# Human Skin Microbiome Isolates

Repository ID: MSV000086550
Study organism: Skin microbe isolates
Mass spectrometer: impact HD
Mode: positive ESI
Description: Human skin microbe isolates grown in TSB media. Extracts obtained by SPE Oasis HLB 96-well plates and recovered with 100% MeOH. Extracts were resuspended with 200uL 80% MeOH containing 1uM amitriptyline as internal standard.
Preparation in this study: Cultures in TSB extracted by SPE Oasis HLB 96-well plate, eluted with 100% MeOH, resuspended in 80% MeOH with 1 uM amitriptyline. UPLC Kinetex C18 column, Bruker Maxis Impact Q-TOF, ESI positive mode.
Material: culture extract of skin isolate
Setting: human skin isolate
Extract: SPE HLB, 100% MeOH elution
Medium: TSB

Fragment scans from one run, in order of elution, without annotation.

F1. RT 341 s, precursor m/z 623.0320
287.9368 5
289.9320 8
290.9163 6
291.9280 5
329.9472 5
331.9445 14
351.9525 12
393.9641 24
413.9703 17
415.9670 14
455.9826 22
457.9783 7
475.9894 25
477.9858 40
540.0043 100
541.0068 9
558.0151 35
623.0312 79

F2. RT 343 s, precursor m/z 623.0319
125.9688 5
289.9309 9
291.9268 5
329.9489 5
331.9441 13
333.9391 5
351.9515 9
393.9639 26
413.9698 16
415.9668 15
455.9827 22
457.9772 7
475.9896 25
477.9854 40
540.0032 100
541.0054 10
558.0152 36
623.0316 83

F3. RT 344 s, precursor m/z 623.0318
269.9241 5
289.9315 7
291.9266 4
331.9440 14
333.9406 5
351.9516 8
353.9460 4
393.9625 24
413.9711 15
415.9657 15
455.9829 20
457.9785 6
475.9896 22
477.9855 39
540.0037 100
541.0061 10
558.0156 33
623.0313 87

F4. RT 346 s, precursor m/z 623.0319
287.9363 5
289.9319 10
290.9166 6
331.9443 13
333.9411 5
351.9533 9
373.9579 5
393.9640 25
413.9706 15
415.9666 14
455.9830 22
457.9801 7
475.9896 26
477.9849 38
540.0037 100
541.0047 9
558.0150 34
623.0312 85

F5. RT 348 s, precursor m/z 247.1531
98.0328 15
103.0295 7
120.0571 15
124.0640 100
125.0661 11
148.0642 17
149.0712 6
154.0532 13
165.0943 8
166.0993 5

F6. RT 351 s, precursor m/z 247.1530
83.0320 6
98.0363 5
107.0398 5
120.0567 20
124.0639 100
125.0656 7
148.0647 24
154.0547 17

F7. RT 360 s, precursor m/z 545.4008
223.0812 4
545.4018 100

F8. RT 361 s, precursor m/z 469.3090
467.2794 4
469.3103 100

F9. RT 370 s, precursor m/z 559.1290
519.2601 5
559.1310 100

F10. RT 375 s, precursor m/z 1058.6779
1058.6810 100

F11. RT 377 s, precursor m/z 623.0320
289.9311 7
291.9263 5
331.9438 15
351.9514 9
353.9477 5
373.9563 5
393.9644 23
395.9586 5
413.9711 16
415.9654 13
455.9830 21
457.9800 7
475.9900 24
477.9853 37
540.0043 100
541.0078 11
558.0157 33
623.0311 81

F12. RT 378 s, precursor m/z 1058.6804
1058.6799 100

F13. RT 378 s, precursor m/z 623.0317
269.9258 5
287.9356 6
289.9313 8
331.9456 14
333.9398 5
351.9515 9
353.9485 5
393.9644 26
413.9715 15
415.9666 15
455.9829 21
457.9794 6
475.9896 25
477.9857 41
540.0040 100
541.0059 10
558.0161 33
623.0320 82

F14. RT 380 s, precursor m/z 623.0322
125.9683 5
269.9245 5
289.9330 8
331.9442 14
351.9508 11
373.9580 5
393.9637 20
395.9614 5
413.9695 15
415.9658 14
455.9830 21
457.9772 6
475.9907 20
477.9853 43
540.0036 100
541.0049 10
558.0154 37
623.0317 87

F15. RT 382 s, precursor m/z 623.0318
125.9680 5
287.9367 5
289.9330 8
331.9447 13
351.9523 11
353.9466 5
373.9554 6
393.9636 26
413.9712 17
415.9668 14
455.9820 21
457.9783 7
475.9898 22
477.9859 35
540.0036 100
541.0053 9
558.0146 32
623.0316 80

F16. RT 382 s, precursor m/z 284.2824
79.0267 4
88.0479 13
93.0425 4
95.0589 5
97.0727 5
102.0645 5
284.2833 100

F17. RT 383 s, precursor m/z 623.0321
269.9240 5
287.9355 5
289.9312 6
290.9171 4
331.9448 12
351.9512 8
353.9469 5
393.9642 24
413.9707 15
415.9668 14
455.9831 19
457.9794 5
475.9895 20
477.9865 36
540.0035 100
541.0071 8
558.0143 30
623.0319 83

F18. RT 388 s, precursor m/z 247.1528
83.0330 3
103.0285 2
107.0359 9
120.0563 8
124.0641 100
148.0663 27
154.0536 5
165.0942 10
189.0952 5

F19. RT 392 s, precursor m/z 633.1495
311.2842 4
357.0518 5
631.4749 5
633.1511 100

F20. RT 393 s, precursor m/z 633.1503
223.0488 2
225.0282 2
226.9344 2
286.9888 2
301.0502 4
311.2842 2
356.0673 3
357.0555 2
631.4584 3
631.5018 3
633.1486 100

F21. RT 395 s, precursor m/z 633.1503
73.0174 2
158.9438 2
184.8750 3
223.0528 2
225.0271 2
225.0449 3
284.9985 2
286.9957 3
300.0516 3
329.2409 2
355.0640 3
356.0610 3
357.0557 4
359.0178 2
630.4084 2
631.4481 2
633.1498 100

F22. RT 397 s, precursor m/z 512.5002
81.0419 7
184.8667 5
209.0621 5
256.2509 100
257.2538 14
274.2619 8
283.2514 75
284.2541 10
509.2570 9
509.3093 5
512.5013 61

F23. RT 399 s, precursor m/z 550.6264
184.8702 4
193.0675 2
249.0953 3
294.2307 3
298.3384 3
547.3934 3
550.6272 100

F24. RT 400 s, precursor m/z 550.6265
85.0739 2
279.1088 3
298.3329 3
327.1643 3
550.6265 100

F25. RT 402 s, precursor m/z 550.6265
80.9193 2
123.0198 3
123.0911 4
184.8764 4
229.1436 4
237.0945 3
298.3374 7
381.1862 2
487.4120 3
547.3583 4
550.6274 100

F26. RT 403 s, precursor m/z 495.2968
158.9455 5
184.8704 5
249.0980 3
441.2148 4
493.2379 7
495.2956 100

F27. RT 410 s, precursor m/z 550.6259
184.8701 5
209.0606 2
229.1397 3
298.3379 4
309.1200 3
323.1360 3
349.1533 2
511.2941 4
547.3728 3
547.4366 2
550.6257 100

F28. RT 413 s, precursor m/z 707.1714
198.9586 2
225.0457 2
355.0606 3
356.0630 4
357.0601 4
360.0153 2
361.0165 3
495.2588 7
496.2584 3
537.4984 2
551.3354 7
607.3901 6
608.3954 3
663.4890 2
704.5836 2
705.3873 3
705.4983 4
707.1692 100

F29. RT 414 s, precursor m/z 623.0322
287.9355 5
289.9331 8
331.9449 14
351.9514 8
353.9468 6
373.9590 5
393.9638 27
413.9710 17
415.9666 15
455.9833 21
457.9811 6
475.9895 25
477.9858 41
478.9809 5
540.0038 100
541.0065 10
558.0157 37
623.0316 79

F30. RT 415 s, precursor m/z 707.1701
184.8719 2
223.0480 2
225.0296 2
299.0540 5
301.0458 3
311.2892 2
356.0611 2
357.0588 4
495.2654 5
496.2665 2
551.3321 5
552.3360 2
607.3943 4
608.3908 2
663.4580 3
705.3843 2
705.5060 2
707.1708 100

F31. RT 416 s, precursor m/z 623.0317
287.9355 6
289.9319 8
331.9448 13
333.9406 5
351.9510 12
353.9470 5
373.9565 5
393.9643 27
413.9715 17
415.9666 16
455.9834 22
457.9792 7
475.9884 23
477.9852 40
540.0036 100
541.0060 11
558.0153 32
623.0314 74

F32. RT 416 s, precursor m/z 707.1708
198.9559 4
285.0052 4
299.0505 4
355.0573 5
356.0582 6
495.2654 6
551.3276 15
552.3307 5
607.3958 8
663.4555 5
705.3713 4
705.4966 3
707.1710 100

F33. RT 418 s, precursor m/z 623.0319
289.9318 8
290.9175 5
331.9439 13
333.9397 5
351.9536 11
353.9477 5
391.9663 5
393.9642 27
413.9691 18
415.9660 12
455.9821 23
457.9809 7
475.9897 21
477.9854 39
540.0045 100
541.0057 10
558.0170 33
623.0319 86

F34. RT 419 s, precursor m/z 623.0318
287.9376 5
289.9320 7
329.9476 5
331.9450 14
351.9524 10
373.9553 4
393.9637 25
395.9611 5
413.9711 15
415.9664 13
455.9832 23
457.9785 6
475.9908 21
477.9850 38
540.0038 100
541.0051 9
558.0146 29
623.0319 71

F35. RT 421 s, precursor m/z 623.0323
269.9240 6
287.9372 6
289.9326 9
329.9503 5
331.9449 15
351.9547 10
353.9475 5
393.9645 25
413.9712 16
415.9683 14
455.9840 20
457.9778 9
475.9915 27
477.9856 40
540.0040 100
541.0055 9
558.0161 31
623.0322 88

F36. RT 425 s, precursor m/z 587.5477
184.8683 2
498.2763 1
519.2571 6
520.2593 1
558.0131 5
584.2903 1
585.4257 3
585.5019 2
587.5469 100

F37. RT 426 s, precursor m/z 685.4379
685.3444 1
685.4373 100

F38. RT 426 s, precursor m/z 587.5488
90.9531 2
184.8721 2
207.0802 1
209.0595 1
255.2176 2
519.2599 5
520.2637 1
529.4557 1
558.0180 3
584.4648 1
585.2673 1
585.4280 3
585.4823 2
587.5480 100

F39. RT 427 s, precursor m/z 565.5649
97.0769 3
184.8719 4
268.2576 3
281.2810 17
282.2678 100
283.2709 18
284.2855 8
299.2945 15
300.3009 4
309.3159 12
310.3003 80
311.3026 21
312.3077 6
327.3265 15
328.3329 7
563.3641 3
563.4266 4
565.5639 5

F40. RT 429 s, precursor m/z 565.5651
184.8686 3
281.2826 19
282.2678 93
283.2719 17
284.2808 7
299.2964 12
300.2978 3
309.3169 14
310.2992 100
311.3026 19
312.3085 6
327.3278 19
328.3292 7
563.3848 5

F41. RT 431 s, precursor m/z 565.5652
184.8714 2
267.2574 2
281.2836 13
282.2670 100
283.2725 21
284.2792 4
298.3335 3
299.2975 13
309.3163 11
310.2990 83
311.3018 17
312.3180 4
327.3284 18
328.3351 4
563.3185 2
563.3731 3
565.5644 7

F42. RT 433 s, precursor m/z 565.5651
184.8688 3
281.2823 18
282.2674 99
283.2709 31
284.2789 5
299.2941 18
300.2970 3
309.3153 17
310.3001 100
311.3020 28
312.3125 5
327.3261 18
328.3277 6
563.3162 2
563.3657 3
565.5626 3

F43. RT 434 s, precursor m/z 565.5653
158.9423 3
179.0495 2
184.8733 3
267.2576 2
281.2822 17
282.2671 100
283.2694 22
284.2834 7
299.2943 22
300.2969 7
309.3167 20
310.3008 100
311.3032 23
312.3170 2
327.3286 16
328.3320 4
563.3829 3

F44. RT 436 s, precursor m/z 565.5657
158.9406 3
184.8724 4
281.2839 13
282.2673 100
283.2693 25
284.2823 8
299.2946 18
300.2987 2
309.3158 15
310.2998 98
311.3035 25
312.3120 5
327.3285 18
328.3304 7
563.3859 3
565.5612 3

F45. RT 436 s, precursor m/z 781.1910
105.0457 3
116.1201 17
117.1240 3
118.0983 4
122.0711 5
124.0631 4
223.0514 3
284.9989 3
299.0526 3
300.0511 4
355.0604 8
356.0710 3
357.0624 3
361.0179 3
373.0923 2
715.5003 2
779.5397 3
781.1904 100

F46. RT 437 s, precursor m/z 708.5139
158.9432 8
240.9545 7
383.1375 7
439.1944 20
495.2613 96
496.2690 34
551.3237 100
552.3302 49
553.3242 8
607.3912 80
608.3951 29
609.3856 7
663.4554 44
664.4574 34
705.2086 27
705.3862 17
706.2104 42
706.3850 10

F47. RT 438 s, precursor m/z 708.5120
90.9513 6
200.9340 9
226.9386 7
439.1979 18
495.2628 91
496.2681 32
519.2646 9
551.3267 100
552.3311 41
553.3255 7
607.3927 83
608.3964 34
663.4551 42
664.4554 22
665.4664 7
705.2087 18
705.5644 7
706.2075 27

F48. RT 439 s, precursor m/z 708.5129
226.9361 14
237.1010 7
439.2023 24
495.2639 100
496.2641 27
551.3255 83
552.3298 27
553.3322 8
607.3917 85
608.3926 26
609.3870 7
663.4526 42
664.4581 26
665.4564 10
705.2136 17
705.3837 9
705.5263 7
706.2108 19

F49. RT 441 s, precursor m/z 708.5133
226.9366 6
439.1959 15
495.2635 86
496.2641 36
497.2665 5
551.3262 100
552.3320 41
553.3331 10
607.3898 63
608.3930 35
619.4186 5
663.4537 39
664.4633 29
665.4600 6
705.3781 10
705.5164 6

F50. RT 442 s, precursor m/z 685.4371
685.4362 100

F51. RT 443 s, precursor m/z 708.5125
80.9195 6
198.9602 8
230.9226 7
439.1998 25
495.2657 77
496.2675 29
497.2715 12
551.3279 100
552.3264 35
553.3409 9
607.3906 98
608.3922 30
609.3964 7
663.4563 33
664.4572 34
665.4601 10
705.3787 12
705.4498 7

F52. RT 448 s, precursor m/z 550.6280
90.9492 3
197.0597 3
200.9410 2
298.3338 5
313.1681 4
315.1457 2
343.2109 2
535.3132 2
547.3840 2
550.6265 100

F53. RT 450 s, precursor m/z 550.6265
64.9480 2
90.9511 3
158.9444 4
184.8699 4
240.9521 2
263.1106 3
279.1070 2
295.1128 2
298.3351 6
311.2846 2
489.2733 2
491.3365 2
547.4053 2
548.3449 3
550.6263 100

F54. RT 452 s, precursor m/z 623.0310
274.9195 5
289.9327 11
290.9159 5
329.9485 6
331.9432 9
333.9390 5
351.9522 12
393.9644 26
413.9697 16
415.9663 15
455.9813 18
457.9789 8
475.9906 21
477.9863 35
540.0037 100
541.0075 10
558.0156 31
623.0303 86

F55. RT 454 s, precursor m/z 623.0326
269.9247 5
287.9351 6
289.9320 8
331.9439 13
333.9397 6
351.9504 7
393.9635 21
395.9608 6
413.9698 15
415.9669 14
455.9830 26
457.9774 7
475.9873 24
477.9858 39
540.0032 100
541.0082 11
558.0159 31
623.0324 78

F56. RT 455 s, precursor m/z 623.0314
287.9341 8
289.9328 8
331.9442 17
333.9377 6
349.9549 6
351.9531 11
353.9467 6
393.9627 30
413.9691 18
415.9650 14
455.9820 20
457.9794 6
475.9891 27
477.9858 33
540.0034 100
541.0095 11
558.0162 39
623.0319 77

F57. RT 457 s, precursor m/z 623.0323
267.9301 6
289.9316 7
309.9385 6
311.9410 6
331.9440 13
333.9398 6
351.9502 11
393.9633 24
395.9633 6
413.9739 16
415.9660 18
455.9816 22
475.9898 27
477.9850 43
540.0024 100
541.0018 11
558.0145 40
623.0309 92

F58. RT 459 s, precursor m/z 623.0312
269.9273 7
289.9327 6
291.9245 7
331.9402 12
351.9529 11
352.9365 7
393.9648 25
395.9595 7
413.9714 15
415.9653 15
455.9825 26
457.9765 7
475.9919 24
477.9848 36
540.0034 99
541.0043 14
558.0146 35
623.0320 100

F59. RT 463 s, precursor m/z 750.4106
88.0851 10
90.9492 3
158.9427 8
175.0175 3
197.0597 2
226.9389 6
240.9536 3
519.2479 3
653.3201 3
685.4373 7
686.4418 3
693.3397 4
709.3793 100
710.3841 48
711.3803 63
712.3824 27
747.5095 3
750.4124 2

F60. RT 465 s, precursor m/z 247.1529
83.0344 2
107.0351 10
124.0638 100
125.0679 4
148.0659 31
165.0934 9
189.0961 3

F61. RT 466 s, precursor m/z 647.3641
90.9511 1
132.9657 1
147.0947 2
158.9431 2
172.9587 2
181.0643 1
200.9391 1
226.9362 2
347.1674 1
441.2839 1
442.2900 1
495.2655 1
585.5205 1
644.5292 1
645.4192 1
645.4867 2
645.5469 2
647.3632 100

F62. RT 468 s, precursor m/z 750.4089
88.0851 8
158.9438 5
181.0660 2
226.9371 5
685.4299 4
693.3461 3
709.3810 100
710.3868 49
711.3815 52
712.3826 17
713.3908 4

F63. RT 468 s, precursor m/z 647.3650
90.9506 7
104.9679 3
158.9446 8
172.9611 5
200.9368 5
226.9387 5
261.0553 3
291.1032 5
347.1682 7
441.2839 6
608.4188 14
609.4226 6
644.5180 4
645.3251 4
645.4545 4
645.4952 4
645.5567 3
647.3658 100

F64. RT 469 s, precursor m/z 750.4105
88.0849 7
132.9635 3
158.9473 3
216.9075 2
226.9364 4
235.0774 2
685.4341 7
693.3484 2
695.3544 3
709.3824 100
710.3851 53
711.3829 60
712.3829 20
713.3926 5
748.5287 2

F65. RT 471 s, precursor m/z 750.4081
88.0853 4
158.9426 3
200.9345 3
437.1852 3
519.2512 2
685.4375 5
693.3464 2
709.3824 100
710.3843 53
711.3813 54
712.3843 27
713.3873 5

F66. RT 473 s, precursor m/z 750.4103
88.0853 7
226.9380 4
240.9516 4
685.4352 4
709.3826 100
710.3849 53
711.3818 60
712.3876 22
713.3907 5

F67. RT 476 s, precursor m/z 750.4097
88.0842 5
226.9344 4
685.4308 5
693.3586 4
709.3815 100
710.3849 41
711.3810 49
712.3839 20
713.3806 2

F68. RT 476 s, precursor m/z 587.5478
90.9499 4
158.9446 6
197.0633 3
201.0344 2
226.9370 2
255.1071 2
474.3034 5
497.2672 3
519.2567 32
520.2609 11
521.2628 2
584.2980 3
585.4533 14
585.5220 6
587.5474 100

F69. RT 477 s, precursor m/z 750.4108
88.0853 3
240.9493 2
685.4369 5
709.3815 100
710.3856 48
711.3812 51
712.3827 19
713.3882 4

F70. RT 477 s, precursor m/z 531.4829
90.9494 8
104.9668 3
158.9431 8
172.9607 3
175.9333 3
176.9931 3
193.0672 3
226.9321 5
283.1020 3
529.2794 5
529.3755 3
529.4164 4
529.4600 7
531.4843 100

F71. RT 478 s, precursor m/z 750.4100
88.0847 5
685.4417 4
693.3470 3
709.3824 100
710.3856 49
711.3835 48
712.3856 19
713.3948 4
750.4071 3

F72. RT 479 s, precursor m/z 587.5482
90.9486 3
104.9675 3
158.9422 4
240.9482 4
437.1830 3
497.2813 3
519.2587 42
520.2609 17
521.2662 4
584.5954 4
585.4498 21
585.5225 7
587.5468 100

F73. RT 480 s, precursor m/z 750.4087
88.0860 7
158.9447 4
226.9364 3
685.4348 2
686.4404 2
693.3448 3
709.3825 100
710.3857 50
711.3839 58
712.3823 20
713.3854 4

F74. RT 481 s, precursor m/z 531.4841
90.9493 14
158.9440 8
226.9348 5
529.2595 5
529.3458 6
529.4518 5
531.4829 100
